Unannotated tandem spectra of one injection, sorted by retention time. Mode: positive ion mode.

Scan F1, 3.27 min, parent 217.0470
very strong: 96.961 133.926 201.053
strong: 131.084 137.987 141.010 159.991 178.010 192.101
medium: 92.047 92.904 97.966 115.056 129.069 130.006 134.926 136.923 142.008 143.054 145.067 155.073 157.021 159.046 175.019 175.999 177.093 178.026 179.999 181.977 183.932 202.047 203.024 203.069 203.098

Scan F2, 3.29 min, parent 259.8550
very strong: 133.002 204.952
strong: 157.927 160.957 201.054 216.065 220.983 222.956 222.968
medium: 67.056 151.093 153.012 158.060 169.005 173.022 174.036 174.970 175.048 178.909 178.919 184.090 194.973 198.999 201.924 202.955 215.068 217.145 219.105 220.009 220.075 225.111 232.064 239.090 242.122 243.106 257.844

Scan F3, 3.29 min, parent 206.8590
very strong: 166.957
strong: 84.960 138.966 183.037 188.105
medium: 97.060 104.968 110.014 122.970 128.938 131.936 146.969 148.058 148.959 149.065 150.086 151.038 161.090 165.007 165.084 166.082 167.917 167.959 168.089 169.039 174.980 177.054 179.084 180.084 184.972 187.058 190.050 190.083 191.072 192.098

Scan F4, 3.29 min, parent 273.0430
very strong: 188.905 190.942 260.100
strong: 94.962 97.100 134.067 136.078 172.857 172.934 176.960 188.916 189.862 190.957 193.967 194.949 194.988 201.035 206.009 207.918 215.866 217.102 225.859 226.869 231.867 233.042 234.003 234.899 235.018 235.061 238.105 242.102 257.134 271.162
medium: 224.862

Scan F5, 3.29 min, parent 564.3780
very strong: 89.058
strong: 88.053 133.088 278.174 363.065 416.909 421.954 428.376 433.922 441.262 441.489 444.181 444.999 467.933 469.012 538.103 547.300
medium: 170.041 177.118 193.014 283.171 293.159 328.201 397.938 425.837 431.056 433.374 485.166 494.982 504.874 516.368 517.203 522.227 527.098 530.508 548.204

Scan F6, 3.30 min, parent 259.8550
very strong: 133.001 204.950
strong: 97.065 104.977 134.998 138.056 140.068 160.908 160.957 160.969 180.959 184.998 186.899 188.072 204.965 219.065 219.923 220.992
medium: 113.968 125.070 132.941 134.003 136.920 139.055 154.003 181.968 194.976 200.918 202.935 204.036 204.922 216.102 219.023 222.956 233.041 244.098

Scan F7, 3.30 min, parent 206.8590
very strong: 116.061 126.962 138.963 156.973 166.957 181.119 189.095
strong: 84.958 84.964 125.985 143.050 148.958 148.972 157.974 162.089 163.049 163.135 164.001 164.124 165.999 167.931 169.043 178.079 184.972 184.986 189.048 191.072
medium: 138.056 146.965 148.991 152.108 168.000 169.103 173.962 175.080 188.109

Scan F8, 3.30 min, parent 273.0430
very strong: 161.916 188.904 234.910
strong: 115.008 128.873 139.082 145.877 170.066 170.104 170.868 172.864 172.937 175.967 186.008 190.010 190.946 191.030 191.950 192.959 192.971 192.982 195.055 195.093 197.992 205.008 206.919 217.940 225.861 226.868 233.045 234.006 234.077 234.112 234.991 248.158 252.927

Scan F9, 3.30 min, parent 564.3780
very strong: 346.107 410.027 455.715 461.232 518.411 533.862 546.308 547.340
strong: 89.053 95.049 163.042 226.996 265.997 271.982 273.075 304.361 329.935 376.823 379.025 380.336 394.118 417.769 419.498 427.360 431.027 431.887 435.934 437.070 466.479 467.055 482.063 522.238 525.267 545.294 549.083 549.220

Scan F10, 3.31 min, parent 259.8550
very strong: 132.999 204.948
strong: 133.008 136.959 160.961 178.925 221.032
medium: 100.018 100.025 104.963 110.034 111.071 116.923 134.002 134.995 135.096 156.921 159.926 175.073 180.051 186.904 189.037 192.067 200.907 212.146 217.960 219.966 222.964 230.102 232.121 234.183 242.115 258.127

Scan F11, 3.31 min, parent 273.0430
very strong: 172.932 188.906 235.172
strong: 137.072 144.918 168.956 175.052 184.907 186.011 190.013 190.932 190.945 206.921 231.022 234.006 234.915 235.063 248.093 256.126 259.051 266.891
medium: 115.924 137.970 189.150 197.114 205.916 215.137 216.114 218.077 225.868 229.863 233.109 233.920 233.993 246.137 254.094

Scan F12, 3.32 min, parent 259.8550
very strong: 133.001 204.946
strong: 203.066 220.153
medium: 99.016 118.918 134.006 134.996 136.967 137.963 157.105 160.911 162.910 166.054 174.022 175.040 177.032 177.069 178.052 178.930 178.969 180.964 183.041 192.969 195.024 205.082 214.095 216.100 219.026 219.926 220.006 222.957 222.969 235.104 237.949 242.983

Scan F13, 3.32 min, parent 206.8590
very strong: 138.966 146.974 166.960 169.003
strong: 84.968 96.960 113.960 125.019 126.950 128.955 133.024 148.955 163.053 166.972 167.965 169.046 179.087 187.052 189.054 194.111 195.116
medium: 100.951 111.081 119.054 128.052 146.960 148.948 165.107 170.035 180.069 181.096 182.134 182.991 190.081 192.087

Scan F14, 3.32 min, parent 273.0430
very strong: 190.948 206.917 211.006 211.069
strong: 102.057 126.048 130.995 137.965 146.020 152.069 153.054 166.052 170.943 173.867 188.907 190.006 192.947 192.959 193.012 193.924 193.937 198.092 201.970 202.998 209.952 213.046 213.138 227.874 230.077 231.977 233.992 234.022 236.050 236.931 238.892 245.135

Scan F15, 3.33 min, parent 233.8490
very strong: 195.087
strong: 195.930
medium: 138.067 160.125 176.955 193.009 194.953 194.966 196.093

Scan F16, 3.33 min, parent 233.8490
very strong: 195.088
strong: 194.956 195.930
medium: 119.959 132.963 150.966 176.959 179.101 192.978 193.931 195.961 196.931 218.075

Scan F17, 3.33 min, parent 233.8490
very strong: 195.088
strong: 138.066 195.930
medium: 143.092 150.962 176.957 194.954

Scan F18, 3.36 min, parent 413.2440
very strong: 59.934 247.978 332.001 347.321 354.238 360.384
strong: 58.037 126.939 135.963 136.915 137.049 144.124 168.847 171.152 182.225 204.978 210.948 249.993 250.208 266.887 295.096 311.911 328.882 331.957 332.970 338.930 356.250 372.999 395.061

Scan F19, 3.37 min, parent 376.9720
very strong: 169.106 251.183 293.233 300.965 335.165
strong: 53.929 109.850 138.114 147.876 155.084 158.100 182.004 204.954 207.015 219.028 237.163 240.083 247.962 264.996 280.209 291.969 295.153 297.166 303.801 321.068 353.415 358.246 359.037

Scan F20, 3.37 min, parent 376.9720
very strong: 120.090 155.078 183.116 293.230 321.067 334.963 335.157 335.176
strong: 81.067 141.978 157.106 157.975 185.135 200.161 223.999 227.082 229.151 236.868 246.847 249.137 251.171 252.185 256.880 267.926 274.940 280.212 287.055 289.166 293.212 295.232 295.340 307.240 308.021 336.174 339.071 340.244

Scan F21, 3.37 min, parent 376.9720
very strong: 335.170 340.241
strong: 93.070 147.120 155.083 157.099 169.105 171.120 171.144 178.030 179.091 187.146 199.083 208.120 209.131 213.159 223.145 245.895 247.866 249.160 251.176 252.190 269.227 275.004 279.111 283.241 292.924 292.947 293.221 297.161 305.048 321.065 322.069 336.166 338.111 364.062

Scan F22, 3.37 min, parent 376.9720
very strong: 251.181 298.940 307.242 335.168 360.026
strong: 157.101 171.120 183.117 185.122 200.964 223.145 226.087 226.173 241.994 247.101 248.835 250.190 252.186 255.872 259.971 262.234 283.237 287.013 291.082 293.350 296.847 321.060 322.061 333.138 335.129 335.153 336.171 337.184 340.114 342.244 361.144

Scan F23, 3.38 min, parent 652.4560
very strong: 89.060 133.080 161.877 576.410
strong: 76.020 105.980 108.968 130.996 151.038 159.027 183.180 222.842 224.058 258.182 279.314 352.049 381.316 389.802 399.245 409.814 459.133 502.113 519.480 520.177 526.026 534.104 540.458 609.049 614.428

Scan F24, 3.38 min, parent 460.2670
very strong: 293.027 377.010
strong: 89.060 199.018 265.169 277.028 292.980 303.007 305.027 321.015 321.031 322.020 331.964 349.003 349.029 357.435 368.956 373.926 378.010 381.260 404.189 407.239 418.250 439.503 443.257
medium: 133.090 206.938 306.341 346.926 361.004 371.066 380.998 381.845 387.974 403.923 417.075

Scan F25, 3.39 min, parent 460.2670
very strong: 321.015 322.018 377.010 378.009
strong: 260.254 292.844 294.026 305.022 323.026 324.354 331.011 332.014 334.837 335.021 350.025 351.059 360.982 361.003 380.818 405.023 405.109
medium: 177.107 265.785 277.026 279.821 290.854 293.031 303.009 312.103 312.987 330.840 339.290 339.408 358.997 366.883 420.998

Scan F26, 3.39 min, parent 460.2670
very strong: 321.022 377.007
strong: 293.021 334.921 339.256 385.251
medium: 89.062 215.028 249.033 274.039 277.034 287.092 288.161 292.984 303.011 305.028 321.160 322.025 331.158 332.844 335.052 339.195 349.015 350.014 352.056 357.000 359.002 359.090 375.770 377.992 378.012 379.030 385.323 393.042 403.242 420.267

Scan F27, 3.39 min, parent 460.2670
very strong: 377.008 378.000
strong: 195.931 199.020 247.014 261.849 264.987 287.846 293.026 303.951 305.025 321.018 321.041 322.011 322.034 340.028 349.011 375.116 377.413 378.023 380.899 383.769 418.769
medium: 192.184 230.914 232.178 272.162 293.009 304.012 311.881 312.306 323.015 331.961 335.018 339.053 419.043

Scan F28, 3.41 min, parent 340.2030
very strong: 218.964 301.075 301.096
strong: 103.095 125.933 142.153 145.864 165.050 170.002 188.039 216.883 218.120 222.002 236.836 252.900 254.306 254.799 255.927 256.026 261.942 262.944 275.155 297.990 303.218 314.265 322.083 326.300 336.892 338.247

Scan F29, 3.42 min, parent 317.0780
very strong: 188.910 189.910 233.900 234.915 279.093
strong: 122.993 131.918 133.927 147.908 161.917 177.920 188.900 190.905 202.881 204.930 204.953 206.915 208.910 227.882 236.835 239.126 258.864 258.969 274.928 276.966 280.068 280.085 300.140

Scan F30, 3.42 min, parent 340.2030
very strong: 301.070
medium: 105.070 123.042 135.048 155.036 191.028 199.858 200.982 204.062 209.060 212.957 216.833 222.044 223.869 230.870 237.165 238.930 244.957 248.065 249.072 249.094 266.096 275.003 278.244 281.110 284.077 296.365 298.995 299.152 299.286 302.069 305.201 319.306 323.012 323.961 324.147

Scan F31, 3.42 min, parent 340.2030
very strong: 301.074
strong: 107.083 255.922 281.088 283.022 302.078
medium: 137.054 161.098 161.934 177.026 184.862 214.883 216.822 219.034 220.997 223.880 225.169 225.870 227.892 232.133 240.879 257.143 260.965 272.194 276.054 280.032 282.206 284.095 295.105 295.137 295.289 299.123 300.906 302.997 321.157 325.186

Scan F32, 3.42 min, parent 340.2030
very strong: 301.077
medium: 153.962 170.868 172.875 194.975 197.010 222.897 225.870 261.841 262.910 272.091 272.890 280.972 299.895 300.162 301.043 304.181 311.147

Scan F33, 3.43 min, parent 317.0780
very strong: 188.906 234.922 279.092
strong: 133.920 159.066 161.923 166.091 170.986 185.042 189.916 190.901 192.841 192.920 200.146 200.914 201.089 203.039 206.912 216.939 221.901 227.902 230.970 234.906 248.973 249.917 251.925 252.923 254.878 258.866 261.019 275.033 275.071 278.016 279.076 284.099 284.163

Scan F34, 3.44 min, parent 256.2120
very strong: 133.000 214.930
strong: 105.073 111.038 124.892 136.030 147.987 148.911 152.942 160.910 168.949 171.055 173.959 176.925 176.943 179.032 188.900 196.094 199.016 200.111 201.051 204.080 215.084 216.052 217.024 218.926 219.034 220.982 230.085 238.112 241.088 242.101

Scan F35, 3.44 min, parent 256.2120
very strong: 133.002
strong: 153.098 173.949 189.025 197.046 199.018 231.072
medium: 100.081 118.921 133.905 145.043 156.960 158.003 167.869 171.177 174.971 175.020 176.000 176.953 198.101 198.912 200.016 200.938 213.933 215.927 216.903 216.943 218.092 237.064 241.070 242.082

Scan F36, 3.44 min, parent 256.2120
very strong: 133.002 199.017
strong: 147.111 155.029 176.929 195.084
medium: 114.985 130.042 131.982 151.946 155.853 160.915 169.047 171.056 171.855 173.039 173.974 187.013 189.023 190.905 193.985 198.946 199.158 199.977 210.058 211.035 214.057 215.042 215.083 217.032 218.092 219.058

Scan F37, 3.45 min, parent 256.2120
very strong: 199.019 217.031
strong: 133.001 170.016 171.025 173.955 195.061 197.034 216.005 217.044 219.053 234.918
medium: 132.994 133.117 144.091 145.060 148.084 154.132 156.909 160.921 184.072 185.043 189.045 197.889 214.222 215.089 215.979 217.084 217.858 218.136 231.059 237.104 242.128

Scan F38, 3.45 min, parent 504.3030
very strong: 437.233
strong: 50.076 76.874 86.931 91.066 118.134 144.170 185.082 237.288 239.021 264.997 275.343 305.122 313.948 328.881 331.214 334.961 338.048 357.351 358.171 364.013 373.065 389.866 406.121 409.013 434.924 446.747 487.394 490.840

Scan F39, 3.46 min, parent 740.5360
very strong: 74.986 89.064 115.054 135.146 182.132 198.227 205.029 289.063 389.820 407.726 445.526 458.831 461.969 504.051 518.454 521.468 609.283 661.280 676.771 692.462 709.211
strong: 88.979 198.017 206.137 316.006 339.817 343.423 383.185 397.051 488.518

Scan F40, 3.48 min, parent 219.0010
very strong: 96.962 137.990
strong: 95.047 95.972 134.018 139.962 163.952 194.063 201.039 201.896 212.959

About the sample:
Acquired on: Xevo TQ MS
Run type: blank
Project: L psaliote H35 pure compared on three substrates
Keywords: Hyperparasite fungi
